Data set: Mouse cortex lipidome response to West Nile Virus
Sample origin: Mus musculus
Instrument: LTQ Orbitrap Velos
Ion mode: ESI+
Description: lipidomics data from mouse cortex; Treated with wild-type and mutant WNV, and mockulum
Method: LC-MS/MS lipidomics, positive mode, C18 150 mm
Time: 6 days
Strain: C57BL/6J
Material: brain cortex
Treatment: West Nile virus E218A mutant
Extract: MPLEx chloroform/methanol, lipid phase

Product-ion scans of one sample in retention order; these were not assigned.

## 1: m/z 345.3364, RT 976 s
"m/z (Th)","int (%)"
"233.083","100"
"328.263","19"
"327.227","16"
"108.044","16"
"128.953","12"
"176.166","10"
"303.774","9"
"217.097","9"
"285.991","9"
"285.979","9"
"284.690","9"

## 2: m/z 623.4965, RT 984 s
"m/z (Th)","int (%)"
"567.252","100"
"605.375","57"
"496.404","47"
"184.004","14"
"587.408","13"
"591.371","11"
"552.387","7"
"606.363","6"
"443.290","6"
"559.186","5"
"597.116","5"
"579.803","5"
"393.316","4"
"425.339","4"
"569.409","4"
"521.135","4"
"578.528","4"
"549.264","4"
"475.458","4"
"505.509","3"
"435.451","3"
"303.182","3"

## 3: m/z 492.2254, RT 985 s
"m/z (Th)","int (%)"
"447.168","100"
"195.035","8"
"320.255","7"
"391.107","6"
"211.113","5"
"210.108","4"
"212.115","4"
"184.073","4"

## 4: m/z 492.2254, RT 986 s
"m/z (Th)","int (%)"
"447.202","100"
"474.476","18"
"448.297","7"
"473.500","6"
"457.508","6"
"210.083","3"
"475.459","3"
"338.195","3"

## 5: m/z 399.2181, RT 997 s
"m/z (Th)","int (%)"
"316.123","100"
"165.036","36"
"382.197","36"
"299.123","24"
"177.054","15"
"233.115","13"
"249.155","11"
"206.000","10"
"381.319","9"
"196.152","8"
"150.973","8"
"260.247","7"
"235.051","7"
"232.153","5"
"163.063","4"
"159.200","4"
"194.238","3"
"166.056","3"

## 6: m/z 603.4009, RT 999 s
"m/z (Th)","int (%)"
"603.406","100"
"585.325","60"
"544.477","40"
"586.420","31"
"518.158","30"
"560.355","28"
"265.257","23"
"558.449","18"
"462.516","17"
"463.447","15"
"247.190","14"
"546.634","13"
"504.460","13"
"458.446","12"
"543.243","10"
"447.325","9"
"232.993","9"
"378.272","8"
"329.270","8"
"307.174","8"
"515.421","7"
"496.976","7"

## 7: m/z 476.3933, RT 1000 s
"m/z (Th)","int (%)"
"413.321","100"
"431.308","76"
"459.345","6"
"458.391","5"

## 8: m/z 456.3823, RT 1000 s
"m/z (Th)","int (%)"
"184.073","100"
"233.083","19"
"234.087","17"
"128.953","12"
"221.110","12"
"185.074","9"
"311.988","6"
"262.158","6"
"371.161","6"
"130.942","6"
"311.367","6"
"106.851","5"
"295.152","5"
"213.838","5"
"252.899","5"
"212.212","5"
"179.827","5"

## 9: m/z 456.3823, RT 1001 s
"m/z (Th)","int (%)"
"438.221","100"
"439.246","87"
"411.202","32"
"184.050","31"
"234.025","21"
"233.033","15"
"235.009","15"
"424.430","14"
"371.445","11"
"440.475","10"
"396.379","8"
"172.078","7"
"242.233","7"
"374.194","6"
"382.224","5"
"412.419","5"
"377.032","5"
"381.194","5"
"399.295","5"
"359.358","5"
"421.381","5"
"249.102","5"

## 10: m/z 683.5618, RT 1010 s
"m/z (Th)","int (%)"
"625.440","100"
"607.558","68"
"294.145","64"
"580.251","58"
"665.315","58"
"601.266","40"
"280.139","39"
"296.219","37"
"589.479","37"
"230.260","30"
"314.253","25"
"269.200","20"
"489.398","20"
"527.233","19"
"585.463","18"
"666.309","17"
"647.354","17"
"198.083","16"
"640.489","16"
"370.201","15"
"571.614","15"
"436.425","14"

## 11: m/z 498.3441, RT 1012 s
"m/z (Th)","int (%)"
"184.073","100"
"185.077","40"
"186.077","31"
"104.107","6"

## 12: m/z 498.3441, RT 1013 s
"m/z (Th)","int (%)"
"480.353","100"
"184.011","80"
"185.005","34"
"186.023","23"
"481.121","6"
"478.426","5"

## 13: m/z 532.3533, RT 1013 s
"m/z (Th)","int (%)"
"375.171","100"
"431.234","83"
"487.296","28"
"532.354","6"
"319.109","4"

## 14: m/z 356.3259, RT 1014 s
"m/z (Th)","int (%)"
"206.072","100"
"340.181","95"
"286.009","70"
"274.136","59"
"132.011","41"
"285.009","30"
"287.001","25"
"170.097","20"
"218.189","18"
"283.940","17"
"351.411","17"
"353.075","15"
"323.174","14"
"349.813","14"
"285.219","13"

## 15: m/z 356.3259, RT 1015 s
"m/z (Th)","int (%)"
"338.402","100"
"207.140","27"
"268.033","26"
"254.180","19"
"310.985","15"
"231.176","15"
"280.339","13"
"279.307","10"
"282.279","10"
"324.341","9"
"269.054","9"
"258.280","9"
"214.111","7"
"245.988","5"
"201.062","5"
"328.185","4"
"170.217","4"

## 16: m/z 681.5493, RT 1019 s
"m/z (Th)","int (%)"
"519.377","100"
"663.421","99"
"282.250","93"
"294.184","88"
"623.600","81"
"605.606","41"
"259.203","41"
"520.003","39"
"496.458","37"
"581.519","35"
"416.998","31"
"475.348","30"
"583.633","29"
"296.150","29"
"594.371","25"
"277.263","25"
"316.257","24"
"212.044","23"
"487.506","22"
"447.413","21"
"671.880","20"
"557.571","18"

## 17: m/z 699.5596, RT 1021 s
"m/z (Th)","int (%)"
"641.586","100"
"654.402","46"
"681.447","44"
"292.195","42"
"558.500","30"
"601.492","24"
"263.222","23"
"640.384","18"
"636.285","17"
"671.862","15"
"362.320","15"
"183.862","14"
"579.407","14"
"354.419","13"
"278.281","13"
"290.060","13"
"344.386","13"
"623.628","12"
"622.866","12"
"402.372","12"
"459.195","11"
"256.198","11"

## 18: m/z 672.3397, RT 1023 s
"m/z (Th)","int (%)"
"654.198","100"
"625.559","29"
"616.332","26"
"613.475","25"
"655.478","24"
"387.928","23"
"627.658","22"
"611.548","21"
"628.361","21"
"486.538","20"
"578.298","17"
"608.568","17"
"636.697","16"
"582.232","16"
"334.052","16"
"663.037","15"
"483.550","14"
"505.399","13"
"573.651","13"
"303.006","13"
"421.444","12"
"652.420","12"

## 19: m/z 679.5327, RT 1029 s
"m/z (Th)","int (%)"
"194.115","100"
"184.073","67"
"220.130","29"
"185.076","10"
"320.257","8"
"206.114","7"
"314.278","7"
"282.131","6"
"180.098","6"
"261.220","5"
"313.274","5"
"165.112","5"
"292.225","5"
"318.242","5"
"278.247","5"
"396.413","5"
"109.102","4"
"223.117","4"
"236.104","4"
"583.057","4"
"106.846","4"
"491.806","4"

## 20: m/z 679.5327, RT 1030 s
"m/z (Th)","int (%)"
"661.416","100"
"662.584","52"
"538.503","40"
"184.101","40"
"477.537","39"
"635.422","35"
"518.316","32"
"536.611","31"
"628.516","27"
"597.403","26"
"619.538","25"
"478.452","24"
"581.393","23"
"632.596","23"
"556.405","23"
"314.293","22"
"522.621","20"
"513.522","18"
"344.149","16"
"620.924","16"
"382.196","15"
"643.744","15"

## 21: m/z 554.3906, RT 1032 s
"m/z (Th)","int (%)"
"496.452","100"
"413.247","79"
"509.375","51"
"537.359","17"
"495.846","13"
"536.386","12"
"494.336","5"
"518.622","5"
"491.279","4"
"492.345","4"
"473.282","3"
"522.430","3"

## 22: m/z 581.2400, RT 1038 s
"m/z (Th)","int (%)"
"184.073","100"
"525.179","66"
"581.241","37"
"393.085","18"
"469.116","15"
"337.023","11"
"185.076","6"
"239.046","4"

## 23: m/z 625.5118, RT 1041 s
"m/z (Th)","int (%)"
"184.073","100"
"185.076","21"
"128.953","6"

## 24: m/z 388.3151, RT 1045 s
"m/z (Th)","int (%)"
"343.185","100"
"325.212","13"
"371.310","10"
"370.318","7"
"280.259","5"
"343.794","4"

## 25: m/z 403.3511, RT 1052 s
"m/z (Th)","int (%)"
"284.266","100"
"283.263","31"
"338.086","8"
"148.067","7"
"97.122","7"
"113.925","6"
"264.333","6"
"393.909","6"
"344.287","6"
"97.106","5"

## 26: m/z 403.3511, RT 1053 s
"m/z (Th)","int (%)"
"284.346","100"
"358.346","56"
"385.225","48"
"329.165","42"
"371.152","41"
"386.207","39"
"283.265","23"
"235.126","22"
"325.392","20"
"359.318","19"
"333.361","19"
"239.176","13"
"343.347","12"
"307.174","11"
"361.279","11"
"345.169","11"
"229.165","10"
"121.028","10"
"248.002","9"
"367.422","9"
"368.360","8"
"344.232","8"

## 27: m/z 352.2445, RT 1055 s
"m/z (Th)","int (%)"
"194.117","100"
"335.325","73"
"210.131","40"
"306.258","34"
"334.307","33"
"165.091","29"
"192.066","20"
"307.226","14"
"211.084","14"
"350.695","14"
"193.059","12"
"279.205","12"
"212.036","8"
"282.132","7"
"324.400","7"
"249.905","6"
"292.994","5"
"333.364","5"
"252.161","3"
"102.110","3"
"259.210","3"

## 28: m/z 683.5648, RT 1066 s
"m/z (Th)","int (%)"
"625.496","100"
"294.316","94"
"280.236","77"
"607.516","72"
"256.178","60"
"354.361","45"
"665.480","38"
"172.091","37"
"230.193","33"
"198.100","31"
"386.378","29"
"202.095","27"
"292.258","26"
"296.220","19"
"623.234","19"
"210.133","19"
"498.318","19"
"585.349","17"
"286.156","16"
"525.567","15"
"245.229","14"
"269.312","13"

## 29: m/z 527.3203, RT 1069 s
"m/z (Th)","int (%)"
"510.320","100"
"398.119","68"
"191.061","64"
"454.150","57"
"509.472","22"
"386.238","13"
"469.537","5"
"508.700","4"
"135.056","3"

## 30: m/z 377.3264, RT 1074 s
"m/z (Th)","int (%)"
"195.251","100"
"320.138","66"
"152.179","55"
"259.154","43"
"320.982","41"
"113.155","34"
"170.025","25"
"359.222","24"
"237.215","20"
"333.367","19"
"171.090","19"
"133.028","19"
"178.036","18"
"249.289","17"
"125.109","16"
"366.995","16"
"244.923","14"
"317.024","13"
"289.248","11"
"352.247","7"
"360.147","5"

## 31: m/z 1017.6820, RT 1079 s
"m/z (Th)","int (%)"
"184.073","100"
"496.339","22"
"104.107","19"
"522.355","5"
"478.328","5"

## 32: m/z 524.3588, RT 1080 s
"m/z (Th)","int (%)"
"184.073","100"
"185.077","31"
"186.077","22"
"104.107","4"

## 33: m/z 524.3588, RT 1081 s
"m/z (Th)","int (%)"
"506.369","100"
"183.995","75"
"184.996","30"
"186.068","21"

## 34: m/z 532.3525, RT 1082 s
"m/z (Th)","int (%)"
"487.261","100"
"431.222","19"

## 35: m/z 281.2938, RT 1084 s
"m/z (Th)","int (%)"
"264.280","100"
"246.231","43"
"247.270","19"
"83.082","14"
"252.270","12"
"71.979","12"
"271.974","11"
"184.238","11"
"190.111","7"

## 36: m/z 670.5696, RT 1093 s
"m/z (Th)","int (%)"
"652.354","100"
"529.265","30"
"620.506","24"
"572.338","17"
"184.038","16"
"611.351","13"
"430.161","13"
"590.395","12"
"512.327","11"
"612.520","11"
"626.737","10"
"498.330","9"
"496.282","8"
"634.448","8"
"288.176","8"
"276.147","8"
"437.421","7"
"577.451","7"
"642.205","7"
"294.123","6"
"364.284","6"
"503.509","6"

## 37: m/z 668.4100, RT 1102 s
"m/z (Th)","int (%)"
"609.444","100"
"618.325","53"
"640.500","37"
"650.493","36"
"166.082","36"
"639.118","36"
"485.244","34"
"501.680","31"
"579.750","23"
"617.192","23"
"527.373","22"
"428.090","22"
"625.361","21"
"542.448","20"
"339.316","19"
"578.026","19"
"624.537","18"
"482.400","17"
"570.478","16"
"544.473","14"
"368.409","14"
"299.157","13"

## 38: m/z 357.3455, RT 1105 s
"m/z (Th)","int (%)"
"357.348","100"
"340.307","68"
"206.105","36"
"339.240","33"
"274.252","27"
"245.139","18"
"283.211","17"
"265.209","16"
"231.052","13"
"329.242","13"
"113.033","8"
"115.095","7"
"187.206","7"
"229.026","7"
"286.053","7"
"285.188","6"
"294.983","6"
"170.212","6"
"171.041","6"
"180.096","5"
"116.938","4"
"341.141","4"

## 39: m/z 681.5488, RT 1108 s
"m/z (Th)","int (%)"
"663.343","100"
"184.109","100"
"341.291","54"
"638.234","24"
"467.257","23"
"310.258","22"
"651.067","21"
"631.267","21"
"217.919","21"
"541.500","20"
"601.648","19"
"390.114","19"
"356.256","18"
"421.252","17"
"645.433","17"
"623.534","17"
"358.292","16"
"679.542","15"
"138.176","15"
"506.519","14"
"369.719","13"
"649.444","13"

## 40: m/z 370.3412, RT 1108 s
"m/z (Th)","int (%)"
"195.036","100"
"116.968","30"
"328.080","13"
"268.948","6"
"106.086","5"
"310.998","5"

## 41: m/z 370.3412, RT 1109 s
"m/z (Th)","int (%)"
"352.320","100"
"325.289","96"
"328.232","92"
"353.281","41"
"310.288","27"
"314.365","18"
"278.205","15"
"285.036","14"
"327.086","12"
"338.187","11"
"234.235","11"
"256.063","10"
"334.290","10"
"180.051","10"
"281.732","10"
"227.131","10"
"313.049","9"
"296.290","8"
"288.194","8"
"155.039","8"
"342.254","7"
"106.051","7"

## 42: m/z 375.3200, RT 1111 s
"m/z (Th)","int (%)"
"188.078","100"
"172.045","91"
"216.053","46"
"155.016","37"
"142.044","31"
"217.103","29"
"171.034","19"
"125.030","19"
"173.071","14"
"135.018","11"
"170.071","11"
"153.104","6"
"107.129","6"
"261.151","6"
"109.087","5"
"284.204","5"
"93.006","3"
"97.135","3"

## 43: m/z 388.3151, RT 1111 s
"m/z (Th)","int (%)"
"343.259","100"
"370.248","61"
"371.417","53"
"325.327","45"
"163.158","18"
"269.254","15"
"265.062","14"
"279.221","13"
"154.957","12"
"328.107","11"
"329.135","9"
"288.172","9"
"207.789","8"
"244.228","7"
"184.152","6"
"309.263","6"
"290.260","6"
"219.238","6"
"230.240","5"
"217.248","5"
"211.155","4"
"227.155","4"

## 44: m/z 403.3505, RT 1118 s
"m/z (Th)","int (%)"
"284.266","100"
"283.263","26"
"95.085","4"
"117.070","4"
"155.142","3"

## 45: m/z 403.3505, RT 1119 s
"m/z (Th)","int (%)"
"385.291","100"
"386.271","18"
"282.295","15"
"311.269","13"
"284.129","11"
"268.192","11"
"360.235","9"
"269.015","8"
"245.193","8"
"361.797","7"
"359.169","7"
"170.148","4"
"175.821","4"
"290.087","4"
"198.241","3"
"221.166","3"

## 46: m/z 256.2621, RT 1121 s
"m/z (Th)","int (%)"
"256.265","100"
"239.229","45"
"221.259","27"
"210.182","4"
"97.072","4"
"214.061","4"
"172.203","4"
"124.158","3"
"198.253","3"
"206.930","3"
"110.121","3"
"206.200","2"
"164.150","2"
"67.035","2"
"123.148","2"
"212.234","2"
"196.200","2"
"116.093","2"
"179.170","1"

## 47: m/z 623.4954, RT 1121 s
"m/z (Th)","int (%)"
"184.073","100"
"283.018","29"
"185.077","20"
"443.252","20"
"341.304","15"
"623.496","11"
"265.008","8"
"203.052","4"
"461.266","4"

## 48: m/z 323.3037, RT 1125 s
"m/z (Th)","int (%)"
"278.306","100"
"305.303","68"
"291.150","12"
"125.070","8"
"288.278","7"
"217.110","7"
"265.259","7"
"219.084","7"
"277.334","6"
"263.202","6"
"175.033","6"
"199.106","5"
"261.126","5"
"136.005","4"
"147.012","4"
"281.147","4"
"225.115","4"
"163.116","3"
"244.296","3"

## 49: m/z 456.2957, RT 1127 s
"m/z (Th)","int (%)"
"438.290","100"
"315.271","17"
"411.395","11"
"436.322","6"
"313.336","6"
"314.272","4"

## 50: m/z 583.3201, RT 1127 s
"m/z (Th)","int (%)"
"498.255","100"
"437.202","66"
"155.010","46"
"314.275","32"
"184.073","19"
"167.979","17"
"313.273","17"
"341.304","15"
"172.097","14"
"173.100","7"
"98.984","7"
"283.262","6"
"109.100","5"
"442.321","5"
"186.079","5"
"515.765","4"
"403.356","4"
"156.001","4"
"476.912","4"
"536.318","4"
"143.163","4"
"244.969","4"

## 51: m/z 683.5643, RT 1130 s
"m/z (Th)","int (%)"
"625.508","100"
"294.188","93"
"280.217","61"
"198.044","47"
"354.268","41"
"607.486","34"
"256.128","25"
"172.029","25"
"228.071","24"
"386.288","24"
"210.069","22"
"624.753","21"
"292.236","19"
"269.167","18"
"296.314","17"
"286.161","14"
"276.166","13"
"212.111","12"
"369.171","10"
"242.126","9"
"263.222","9"
"277.253","8"

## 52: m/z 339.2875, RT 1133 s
"m/z (Th)","int (%)"
"265.233","100"
"339.286","65"
"247.184","52"
"135.036","25"
"149.051","16"
"121.064","16"
"95.078","14"
"109.065","13"
"163.098","12"
"97.070","9"
"151.173","8"
"153.056","7"
"111.049","7"
"191.107","7"
"83.061","7"
"165.189","7"
"177.105","7"
"123.063","6"
"137.052","6"
"125.163","5"
"139.105","5"
"181.144","4"

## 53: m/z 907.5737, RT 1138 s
"m/z (Th)","int (%)"
"313.273","100"
"184.073","28"
"281.295","14"
"282.297","12"
"393.238","10"
"436.278","7"
"616.592","4"
"667.322","4"
"850.944","4"
"216.065","3"
"724.437","3"
"263.179","3"
"114.954","3"
"134.122","3"

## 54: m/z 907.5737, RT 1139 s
"m/z (Th)","int (%)"
"454.294","100"
"889.533","36"
"848.387","21"
"436.359","17"
"281.330","13"
"313.176","11"
"847.584","7"
"871.609","6"
"849.307","6"
"802.497","5"
"393.358","5"
"785.466","4"
"820.580","4"
"784.511","4"
"846.402","3"
"853.681","3"
"612.361","3"
"740.679","3"
"623.213","3"

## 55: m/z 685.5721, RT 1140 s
"m/z (Th)","int (%)"
"430.106","100"
"627.544","69"
"429.160","55"
"355.079","46"
"295.179","36"
"609.591","35"
"296.319","34"
"667.493","28"
"626.474","27"
"356.333","18"
"281.180","18"
"640.427","18"
"278.183","17"
"668.441","16"
"184.052","15"
"175.106","15"
"544.267","14"
"292.142","14"
"624.367","14"
"172.118","14"
"287.270","14"
"294.358","13"

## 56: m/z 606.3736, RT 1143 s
"m/z (Th)","int (%)"
"183.958","100"
"472.930","34"
"588.722","29"
"265.252","27"
"458.670","21"
"229.104","19"
"266.316","17"
"548.474","16"
"267.311","15"
"531.705","15"
"342.256","13"
"524.243","12"
"369.351","12"
"268.254","12"
"219.183","11"
"136.979","10"
"546.482","9"
"476.393","7"
"149.064","7"
"504.107","6"
"571.612","4"

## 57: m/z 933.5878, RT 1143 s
"m/z (Th)","int (%)"
"339.288","100"
"313.272","27"
"184.073","24"
"341.302","8"
"342.308","5"
"216.059","4"
"155.009","3"
"850.239","3"
"336.167","3"
"531.970","3"
"113.155","3"
"761.680","3"

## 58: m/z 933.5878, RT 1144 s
"m/z (Th)","int (%)"
"915.526","100"
"480.401","66"
"339.385","51"
"454.269","37"
"897.554","34"
"916.450","14"
"875.562","12"
"479.485","10"
"874.615","10"
"748.611","9"
"898.767","8"
"846.565","8"
"436.356","8"
"342.295","7"
"694.700","7"
"730.600","7"
"749.648","7"
"462.442","7"
"901.723","6"
"871.510","6"
"872.568","6"
"810.555","6"

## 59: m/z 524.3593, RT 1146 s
"m/z (Th)","int (%)"
"506.338","100"
"463.208","21"
"184.006","13"
"185.070","7"
"167.945","5"
"186.097","5"
"504.425","3"

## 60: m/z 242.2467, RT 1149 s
"m/z (Th)","int (%)"
"198.139","100"
"169.117","51"
"178.087","43"
"224.120","41"
"167.184","28"
"51.953","26"
"189.201","21"
"144.101","17"
"149.184","15"
"112.939","14"
"155.152","11"
"200.001","10"

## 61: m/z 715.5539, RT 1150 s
"m/z (Th)","int (%)"
"184.073","100"
"341.304","15"
"342.308","14"
"185.077","12"
"109.101","9"
"155.106","6"
"172.132","6"
"168.041","6"
"548.365","5"
"448.134","4"
"95.085","4"
"209.113","4"
"133.100","4"
"104.107","4"
"149.095","4"
"670.172","4"
"137.094","4"
"233.078","4"
"490.369","4"
"546.473","3"
"269.268","3"

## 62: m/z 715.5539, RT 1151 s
"m/z (Th)","int (%)"
"697.427","100"
"574.311","66"
"657.568","64"
"672.375","36"
"698.474","35"
"448.141","29"
"548.486","29"
"530.473","22"
"431.217","21"
"628.462","21"
"617.458","20"
"656.541","17"
"671.320","17"
"566.594","17"
"669.946","15"
"378.248","14"
"230.137","14"
"430.207","13"
"441.512","12"
"449.294","11"
"184.062","10"
"654.509","9"

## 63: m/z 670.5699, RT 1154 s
"m/z (Th)","int (%)"
"184.073","100"
"547.359","41"
"341.302","23"
"487.334","14"
"232.119","10"
"307.121","9"
"197.819","7"
"546.358","7"
"260.124","7"
"330.292","7"
"569.186","7"
"310.178","6"
"666.882","6"
"155.126","6"
"130.039","6"
"107.037","6"
"254.319","5"
"192.800","5"
